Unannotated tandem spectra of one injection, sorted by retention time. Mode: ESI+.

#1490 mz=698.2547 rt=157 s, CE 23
80.9479[34%]
89.9031[22%]
170.8462[19%]
221.0847[44%]
239.0944[48%]
252.2352[21%]
295.1033[100%]
369.1222[51%]
471.6976[21%]

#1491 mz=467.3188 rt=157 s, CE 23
50.9607[16%]
80.9479[20%]
140.9538[17%]
170.1179[53%]
189.8023[15%]
192.1556[15%]
221.7526[16%]
225.1122[48%]
238.7938[17%]
250.8470[18%]
263.2369[25%]
450.2914[42%]
467.3199[100%]

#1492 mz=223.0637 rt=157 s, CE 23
60.9247[7%]
84.9916[7%]
138.1269[7%]
145.0650[11%]
162.9704[7%]
168.0376[8%]
223.0637[100%]

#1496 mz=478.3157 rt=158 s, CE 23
53.9330[10%]
85.9688[14%]
139.0655[12%]
232.1472[12%]
291.1280[12%]
320.2574[14%]
410.1634[11%]
411.9090[13%]
453.8920[10%]
478.3148[100%]

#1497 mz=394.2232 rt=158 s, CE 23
69.0529[62%]
109.8706[61%]
225.1121[100%]
281.9932[63%]

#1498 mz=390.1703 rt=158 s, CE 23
59.9337[54%]
127.0750[53%]
245.8713[62%]
268.0971[100%]

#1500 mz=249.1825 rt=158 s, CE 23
249.1823[100%]

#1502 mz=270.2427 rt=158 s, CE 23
110.8416[77%]
134.0779[79%]
135.0583[100%]
181.2318[81%]
196.7750[83%]
242.1086[73%]
270.2409[94%]

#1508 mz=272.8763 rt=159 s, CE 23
272.1072[4%]
272.2589[1%]
273.0910[100%]
273.1846[2%]
273.2212[1%]

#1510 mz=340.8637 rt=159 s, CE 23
180.8041[35%]
233.0009[38%]
323.1439[100%]

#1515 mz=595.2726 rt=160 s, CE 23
70.0750[2%]
158.9820[2%]
203.0698[2%]
457.7589[2%]
513.5366[2%]
521.2002[10%]
595.2722[100%]

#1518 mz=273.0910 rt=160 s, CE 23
273.0910[100%]
273.1850[2%]
273.2216[2%]

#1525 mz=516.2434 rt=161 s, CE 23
69.9386[6%]
105.0558[6%]
194.9688[6%]
198.0009[6%]
255.9041[6%]
323.0974[6%]
516.2432[100%]

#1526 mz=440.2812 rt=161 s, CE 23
103.9792[15%]
111.1010[14%]
126.0981[19%]
232.8495[17%]
280.2649[19%]
311.1301[100%]

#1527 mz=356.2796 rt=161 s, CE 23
58.0650[6%]
62.9768[5%]
85.9488[5%]
114.0532[5%]
286.0105[14%]
356.2795[100%]

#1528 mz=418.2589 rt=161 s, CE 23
56.9161[78%]
57.0039[81%]
100.0026[94%]
126.8706[77%]
147.9536[90%]
283.8670[94%]
350.8927[100%]

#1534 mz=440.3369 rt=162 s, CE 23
50.9839[24%]
80.9479[39%]
96.0203[28%]
103.8930[23%]
122.8934[26%]
122.9090[24%]
123.1325[22%]
138.0169[26%]
161.0524[30%]
263.2378[37%]
309.8678[27%]
311.1297[100%]
440.3380[32%]

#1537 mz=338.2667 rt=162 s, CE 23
189.0402[2%]
263.7679[1%]
336.1693[2%]
338.2665[100%]

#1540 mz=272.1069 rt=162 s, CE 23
102.0865[4%]
116.8858[4%]
128.1188[4%]
139.0388[4%]
158.9832[4%]
190.9349[4%]
202.2025[4%]
272.1069[100%]

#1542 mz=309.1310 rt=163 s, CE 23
57.9932[2%]
82.9140[2%]
82.9826[2%]
83.8760[2%]
119.9427[2%]
131.8695[2%]
174.0586[3%]
202.0658[3%]
292.2271[5%]
309.1308[100%]

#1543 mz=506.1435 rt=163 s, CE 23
56.9261[19%]
87.0441[26%]
100.9272[17%]
152.9836[18%]
183.9910[36%]
202.0049[19%]
249.1234[21%]
297.0001[18%]
372.6840[24%]
422.2711[17%]
446.1218[26%]
506.1413[100%]

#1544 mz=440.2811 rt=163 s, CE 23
56.0559[36%]
80.9478[100%]
134.1266[36%]
246.9554[45%]

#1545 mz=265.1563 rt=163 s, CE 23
74.0578[61%]
87.0033[64%]
202.0888[100%]

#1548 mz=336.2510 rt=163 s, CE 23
150.9127[3%]
162.1518[3%]
172.8623[3%]
336.2509[100%]

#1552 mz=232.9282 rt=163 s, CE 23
52.0539[80%]
82.0360[89%]
214.9179[100%]

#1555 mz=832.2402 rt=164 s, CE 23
129.1438[7%]
167.0547[7%]
221.0844[11%]
239.0939[11%]
281.0515[12%]
299.0616[23%]
355.0704[100%]
359.0298[9%]
415.0373[17%]
429.0905[16%]
456.9310[9%]
480.8642[7%]
489.0587[7%]
503.1050[9%]

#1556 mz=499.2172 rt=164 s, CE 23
67.9994[38%]
82.0542[40%]
107.9846[41%]
108.0832[38%]
144.0991[38%]
206.8792[40%]
295.0085[48%]
313.0187[100%]
341.4050[44%]
394.4340[43%]
398.1616[40%]
435.7929[41%]

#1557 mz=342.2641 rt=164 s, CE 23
82.9449[47%]
149.0138[30%]
228.0842[33%]
342.2640[100%]

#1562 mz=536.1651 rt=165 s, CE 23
196.2426[22%]
207.2611[20%]
208.2623[19%]
220.9297[20%]
267.1797[19%]
281.0523[37%]
299.0621[100%]
415.0360[51%]
503.1066[32%]

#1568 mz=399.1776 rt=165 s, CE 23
102.9786[3%]
136.8775[3%]
199.0726[3%]
276.9760[3%]
399.1775[100%]

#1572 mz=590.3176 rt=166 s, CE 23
68.6281[77%]
76.2227[75%]
90.8370[96%]
162.1098[81%]
315.5710[82%]
523.0417[100%]

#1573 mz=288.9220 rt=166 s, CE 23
90.9766[82%]
131.0441[30%]
220.9347[100%]
271.2057[36%]
283.1230[33%]

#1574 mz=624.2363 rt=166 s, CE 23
74.0165[75%]
122.1147[78%]
182.1924[92%]
225.8157[69%]
295.1021[100%]
438.0287[80%]
505.0637[75%]
574.4167[77%]
582.8889[73%]

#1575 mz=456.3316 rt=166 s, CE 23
54.0437[89%]
88.0995[91%]
106.9979[90%]
392.1679[100%]
443.7715[99%]

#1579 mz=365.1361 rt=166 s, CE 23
57.9903[3%]
187.9806[3%]
215.1035[3%]
224.9994[3%]
259.0366[3%]
277.8458[3%]
324.7172[3%]
353.1133[4%]
365.1355[100%]

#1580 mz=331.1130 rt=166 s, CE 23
54.0548[10%]
62.9817[57%]
80.9480[14%]
113.9354[9%]
171.9184[10%]
201.9398[10%]
320.8430[11%]
322.8832[10%]
331.1132[100%]

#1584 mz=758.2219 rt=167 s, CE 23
80.9480[12%]
167.0558[12%]
221.0844[15%]
225.0434[11%]
239.0950[19%]
281.0510[30%]
299.0616[100%]
341.0186[7%]
355.0700[40%]
359.0290[35%]
415.0368[36%]
429.0887[57%]
503.1070[53%]
758.2222[7%]

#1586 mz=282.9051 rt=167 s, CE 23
63.9962[94%]
68.0643[97%]
128.8972[100%]
163.0355[90%]
214.9171[99%]
232.0267[88%]

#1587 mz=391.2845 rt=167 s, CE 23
101.9719[98%]
189.9782[81%]
252.9083[88%]
302.8019[100%]
328.8097[97%]

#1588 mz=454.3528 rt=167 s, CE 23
75.0310[36%]
263.2365[96%]
280.2632[100%]
315.9110[35%]
324.6954[33%]
382.7150[30%]
414.0766[32%]
417.7398[33%]
454.3533[92%]

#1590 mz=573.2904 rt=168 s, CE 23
63.6542[86%]
79.8633[100%]
83.5491[72%]
148.1985[72%]
418.1921[86%]
498.1945[89%]

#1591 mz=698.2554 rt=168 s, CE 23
80.9479[100%]
173.9580[24%]
174.7932[24%]
202.0887[50%]
221.0844[47%]
239.0946[73%]
247.1360[24%]
295.1036[98%]
369.1216[86%]

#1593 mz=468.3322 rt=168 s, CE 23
91.9416[13%]
184.0733[89%]
236.9100[12%]
245.2266[35%]
263.2370[100%]
280.2634[99%]
298.2746[47%]
299.2580[22%]
325.1777[10%]
425.4985[11%]

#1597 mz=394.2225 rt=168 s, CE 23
58.9235[46%]
109.0023[45%]
190.1045[44%]
193.1265[43%]
225.1124[100%]
293.9626[51%]

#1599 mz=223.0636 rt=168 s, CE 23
167.1432[11%]
191.1787[11%]
196.0438[8%]
223.0638[100%]

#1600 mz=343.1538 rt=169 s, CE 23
68.9711[55%]
82.9448[100%]
146.8274[61%]
240.2325[64%]

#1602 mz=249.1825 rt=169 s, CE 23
249.1824[100%]

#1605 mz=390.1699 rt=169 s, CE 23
105.0334[59%]
129.0054[50%]
197.0162[51%]
227.7781[55%]
268.0968[100%]

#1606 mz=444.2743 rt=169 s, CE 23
79.9471[49%]
80.9475[71%]
170.1756[62%]
182.2106[54%]
202.0890[100%]
336.8582[48%]
357.0769[56%]
366.4276[53%]
436.2091[52%]

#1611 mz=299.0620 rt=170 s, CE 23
225.1274[51%]
259.8770[48%]
269.7582[57%]
299.0630[100%]

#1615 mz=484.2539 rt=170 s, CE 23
59.5081[100%]
62.8284[71%]
69.8424[73%]
72.7406[70%]
92.6995[79%]
119.2877[73%]
186.6908[77%]
275.3324[85%]

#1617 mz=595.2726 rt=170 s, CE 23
75.9360[3%]
80.9477[3%]
92.9614[2%]
153.1892[3%]
161.9326[3%]
187.1663[2%]
202.0655[5%]
398.2815[3%]
485.1750[3%]
521.2006[7%]
595.2720[100%]

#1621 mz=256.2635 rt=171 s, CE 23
256.2634[100%]

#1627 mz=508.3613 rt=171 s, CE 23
56.9109[5%]
82.0110[5%]
87.0441[8%]
452.4479[5%]
508.3610[100%]

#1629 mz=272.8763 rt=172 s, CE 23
272.1060[2%]
272.2587[1%]
273.0910[100%]
273.1845[2%]
273.2212[1%]

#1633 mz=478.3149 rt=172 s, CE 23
75.0908[18%]
83.0126[18%]
89.1082[17%]
97.9735[16%]
202.0656[33%]
317.3184[15%]
410.1148[15%]
478.3138[100%]

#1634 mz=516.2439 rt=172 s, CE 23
145.8998[7%]
148.2265[5%]
152.5770[6%]
396.6063[7%]
444.4529[7%]
516.2439[100%]

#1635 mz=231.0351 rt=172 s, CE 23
57.9117[30%]
59.9185[36%]
80.0689[38%]
217.0194[99%]
231.0352[100%]

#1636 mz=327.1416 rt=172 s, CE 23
105.0698[5%]
150.8312[4%]
172.1708[5%]
280.2855[5%]
327.1414[100%]

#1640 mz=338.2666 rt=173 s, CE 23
67.9977[3%]
112.1269[3%]
180.8952[3%]
338.2666[100%]

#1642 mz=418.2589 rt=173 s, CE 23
56.0204[89%]
125.0359[91%]
143.8366[84%]
195.0163[81%]
223.0368[76%]
243.2709[91%]
282.9048[82%]
350.8947[100%]
353.7318[87%]

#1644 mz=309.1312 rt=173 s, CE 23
105.0410[4%]
110.8643[4%]
231.1170[8%]
237.7443[4%]
292.2270[19%]
295.3354[4%]
309.1305[100%]

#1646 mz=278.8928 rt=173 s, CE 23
52.9650[26%]
58.0705[25%]
62.0882[28%]
80.9479[84%]
95.0853[54%]
98.0025[24%]
119.9372[25%]
119.9702[24%]
134.8316[29%]
204.1169[26%]
220.1750[28%]
243.2108[32%]
261.2213[100%]
264.9978[31%]

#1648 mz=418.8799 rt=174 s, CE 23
203.2160[54%]
254.7211[57%]
350.8914[100%]

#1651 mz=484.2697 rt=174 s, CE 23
75.9648[51%]
135.1279[46%]
139.8691[52%]
163.0780[42%]
168.1270[42%]
168.1359[42%]
230.0712[43%]
296.2574[46%]
300.8681[44%]
401.9401[50%]
484.2733[100%]

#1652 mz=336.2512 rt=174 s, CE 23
92.1249[4%]
108.9158[4%]
117.0695[4%]
146.1056[5%]
215.8088[4%]
268.1770[4%]
336.2509[100%]

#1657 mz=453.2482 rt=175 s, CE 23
70.0112[72%]
93.9294[85%]
95.8991[90%]
101.9579[76%]
150.0989[79%]
204.9776[77%]
218.2610[76%]
249.9705[78%]
279.3026[100%]
387.8445[78%]
423.9050[79%]

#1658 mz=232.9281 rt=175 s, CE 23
51.0609[58%]
57.0558[71%]
80.9148[63%]
86.0469[76%]
91.0541[68%]
102.9384[64%]
103.9881[67%]
212.0979[69%]
214.9175[100%]

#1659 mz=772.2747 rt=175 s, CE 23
80.9479[100%]
82.9450[62%]
102.0735[27%]
102.9981[26%]
182.9918[30%]
191.9797[27%]
269.0435[27%]
295.1033[50%]
545.1702[40%]
593.1848[27%]
640.6736[28%]

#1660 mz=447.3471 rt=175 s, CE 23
137.1528[100%]
160.1743[90%]
443.9454[84%]

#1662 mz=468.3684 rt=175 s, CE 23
170.1172[11%]
179.1797[11%]
184.0733[100%]
245.2268[33%]
263.2371[65%]
280.2641[79%]
298.2739[34%]
397.8738[11%]
440.2349[10%]
468.3676[65%]

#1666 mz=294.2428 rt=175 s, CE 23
58.9611[13%]
203.9786[13%]
230.8512[13%]
277.2161[36%]
294.2407[100%]

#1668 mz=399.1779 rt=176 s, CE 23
62.9684[3%]
348.0498[3%]
359.0699[3%]
381.3141[3%]
399.1776[100%]

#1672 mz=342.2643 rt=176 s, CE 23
55.9034[37%]
81.0995[45%]
102.8663[34%]
102.9754[33%]
202.0889[70%]
275.7528[34%]
342.2635[100%]

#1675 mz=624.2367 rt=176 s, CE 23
69.9997[47%]
80.9482[59%]
193.0058[49%]
239.0950[100%]
245.1978[50%]
258.9393[46%]
295.1035[62%]
351.6506[55%]
407.0852[41%]
433.2791[47%]
460.9573[53%]
465.2436[52%]

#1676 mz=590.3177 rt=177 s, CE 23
103.9434[89%]
208.1586[98%]
255.8745[82%]
257.2089[83%]
294.7781[100%]
348.2520[92%]
456.1390[96%]
561.6395[93%]

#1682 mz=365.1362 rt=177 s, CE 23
87.0598[5%]
102.9671[5%]
116.0717[4%]
158.8343[4%]
224.9324[4%]
271.7191[4%]
278.9961[4%]
284.7995[4%]
325.7678[4%]
332.9547[5%]
337.1840[4%]
365.1349[100%]

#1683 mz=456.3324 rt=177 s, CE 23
57.9339[100%]
75.0627[83%]
111.0269[98%]
172.9272[87%]
410.6666[96%]

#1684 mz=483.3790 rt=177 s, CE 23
89.0530[45%]
152.8079[43%]
170.1174[100%]
208.1501[45%]
260.0079[41%]
272.0918[43%]
288.0058[46%]

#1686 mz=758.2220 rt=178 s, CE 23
80.9480[11%]
167.0558[11%]
221.0845[11%]
239.0948[20%]
281.0512[26%]
295.1036[7%]
299.0618[100%]
341.0183[11%]
355.0700[42%]
359.0280[31%]
415.0365[45%]
429.0883[69%]
503.1084[57%]
758.2175[8%]

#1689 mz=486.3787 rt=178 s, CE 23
80.9477[82%]
239.9048[100%]
345.7535[100%]

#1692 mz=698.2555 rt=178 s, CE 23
80.9479[39%]
225.0426[37%]
239.0948[62%]
295.1033[100%]
369.1217[72%]
446.7898[31%]
463.6733[30%]

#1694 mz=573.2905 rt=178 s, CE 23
71.0115[81%]
72.9317[95%]
80.1124[82%]
99.9400[100%]
134.9199[90%]
287.0546[89%]
427.4809[97%]

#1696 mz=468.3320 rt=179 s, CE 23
129.0907[9%]
147.1781[10%]
158.8472[10%]
170.1185[11%]
184.0733[100%]
223.7980[10%]
245.2267[26%]
263.2367[60%]
279.2341[10%]
280.2635[77%]
298.2738[27%]
299.2575[14%]
331.9720[10%]
357.2511[9%]

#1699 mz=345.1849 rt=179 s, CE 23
104.0208[52%]
131.0856[66%]
138.0219[50%]
214.9179[100%]
232.9282[88%]
251.1437[76%]
258.2000[53%]
287.0253[58%]
288.8557[50%]
308.7079[51%]

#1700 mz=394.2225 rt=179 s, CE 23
58.9216[91%]
58.9255[92%]
81.0987[98%]
88.0032[100%]
223.8247[100%]

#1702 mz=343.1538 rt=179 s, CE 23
83.2504[100%]
85.2869[90%]
134.7896[96%]
160.8664[82%]
175.5757[85%]
202.5140[91%]

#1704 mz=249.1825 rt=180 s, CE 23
67.0540[1%]
193.1082[1%]
224.2693[1%]
226.0978[1%]
231.2111[1%]
249.1825[100%]

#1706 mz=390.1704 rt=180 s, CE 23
105.0696[68%]
131.0855[91%]
268.0970[100%]
283.9706[66%]

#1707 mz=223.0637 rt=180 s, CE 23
100.8983[7%]
116.9526[8%]
223.0637[100%]

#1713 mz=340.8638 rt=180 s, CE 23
108.0662[58%]
118.8803[71%]
162.1574[79%]
173.0962[100%]
197.0640[61%]
220.1128[66%]
288.9425[71%]
323.1454[63%]

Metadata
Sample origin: Homo sapiens
Instrument: Thermo Orbitrap Exploris 240
Sample: material: cultured fibroblast cells; strain: HFF-hTERT fibroblasts; treatment: mock infection; time: 72 hours post infection; sample source: Primary human fibroblast cells (HFF); infection status: Uninfected
Title: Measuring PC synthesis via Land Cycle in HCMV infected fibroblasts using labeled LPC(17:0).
